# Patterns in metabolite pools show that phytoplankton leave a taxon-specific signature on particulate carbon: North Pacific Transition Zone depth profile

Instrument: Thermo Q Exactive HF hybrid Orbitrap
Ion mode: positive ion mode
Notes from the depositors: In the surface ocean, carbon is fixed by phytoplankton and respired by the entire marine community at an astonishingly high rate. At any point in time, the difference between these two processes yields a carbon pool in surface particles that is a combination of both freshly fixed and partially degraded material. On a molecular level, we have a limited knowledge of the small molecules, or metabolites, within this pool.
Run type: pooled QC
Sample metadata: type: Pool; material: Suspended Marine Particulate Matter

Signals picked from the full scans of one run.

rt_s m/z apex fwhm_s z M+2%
920 124.087 6.2e5 107 - -
921 353.936 2.4e6 237 1 -
924 355.934 1.1e6 248 1 -
924 184.030 4.2e5 129 - -
924 284.004 4.0e5 105 - -
925 104.071 3.9e5 45 - -
926 95.045 3.6e5 5 - -
926 312.040 3.1e5 48 - -
930 116.144 5.7e5 411 - -
930 104.071 3.5e5 15 - -
934 126.066 3.2e5 27 - -
937 182.032 1.0e6 338 - -
942 132.102 3.0e5 140 - -
954 104.071 3.6e5 14 - -
969 114.092 4.6e5 22 - -
972 126.066 2.8e5 78 - -
975 95.044 3.8e5 27 - -
975 119.090 3.7e5 185 - -
975 104.071 3.4e5 23 - -
976 114.092 4.4e5 26 - -
996 95.044 3.4e5 8 - -
996 118.065 3.0e5 162 - -
1011 114.092 4.2e5 23 - -
1015 62.061 4.8e6 422 1 -
1020 84.081 3.5e5 16 - -
1022 88.076 3.1e5 213 - -
1023 102.128 7.2e5 425 - -
1023 100.025 3.8e5 108 - -
1025 104.071 3.6e5 63 - -
1026 124.087 5.3e5 26 - -
1026 114.092 4.3e5 28 - -
1027 233.915 1.4e6 519 - -
1031 237.911 2.9e5 501 - -
1038 235.913 1.2e6 519 - -
1038 147.113 3.4e5 20 - -
1039 95.044 3.9e5 81 - -
1044 119.090 2.8e5 8 - -
1048 84.081 3.3e5 35 - -
1048 170.068 8.1e5 17 - -
1049 124.087 5.0e5 61 - -
1049 87.092 3.4e5 4 - -
1057 114.092 4.3e5 10 - -
1077 175.119 3.0e6 22 1 -
1086 84.081 3.3e5 137 - -
1090 95.044 3.4e5 10 - -
1095 353.936 1.1e6 250 - -
1095 104.071 3.1e5 16 - -
1098 132.102 2.9e5 124 - -
1101 355.934 5.2e5 250 - -
1101 124.087 4.8e5 5 - -
1101 114.092 4.4e5 97 - -
1108 124.087 4.5e5 16 - -
1131 124.087 4.4e5 16 - -
1134 104.071 3.0e5 28 1 -
1140 124.087 4.0e5 5 - -
1155 95.044 3.5e5 99 - -
1156 124.087 4.5e5 114 - -
1170 100.025 4.8e5 144 - -
1187 88.076 3.1e5 112 - -
1197 95.044 3.5e5 24 - -
1201 100.025 5.8e5 101 - -
1201 114.092 4.6e5 60 - -
1201 130.967 4.5e5 275 - -
1206 119.090 4.0e5 183 - -
1219 88.076 2.9e5 5 - -
1223 130.967 4.5e5 24 - -
1231 114.092 4.4e5 26 - -
1233 61.040 1.2e6 436 - -
1233 95.044 3.5e5 19 - -
1241 95.044 3.0e5 7 - -
1249 125.038 3.6e6 407 - -
1253 84.081 2.8e5 76 1 -
1256 181.031 2.5e6 392 - -
1264 114.559 3.9e5 108 - -
1264 269.011 3.2e5 340 - -
1266 130.967 5.0e5 84 - -
1271 114.092 4.5e5 49 - -
1279 95.044 3.4e5 69 - -
1280 164.067 2.5e7 412 1 15
1280 180.044 7.0e5 405 - -
1280 90.092 5.3e5 439 - -
1280 192.062 4.3e5 406 - -
1288 166.046 1.4e6 410 - -
1305 139.018 3.3e6 406 - -
1307 74.097 1.3e6 438 1 -
1313 151.035 1.4e6 401 - -
1313 197.008 7.8e5 370 - -
1314 141.051 5.5e6 405 - -
1314 143.048 8.2e5 405 - -
1318 123.040 2.6e7 407 1 -
1318 124.041 3.3e6 406 - -
1319 85.077 4.3e7 4 - -
1319 119.082 1.5e7 4 - -
1319 151.098 2.9e6 4 - -
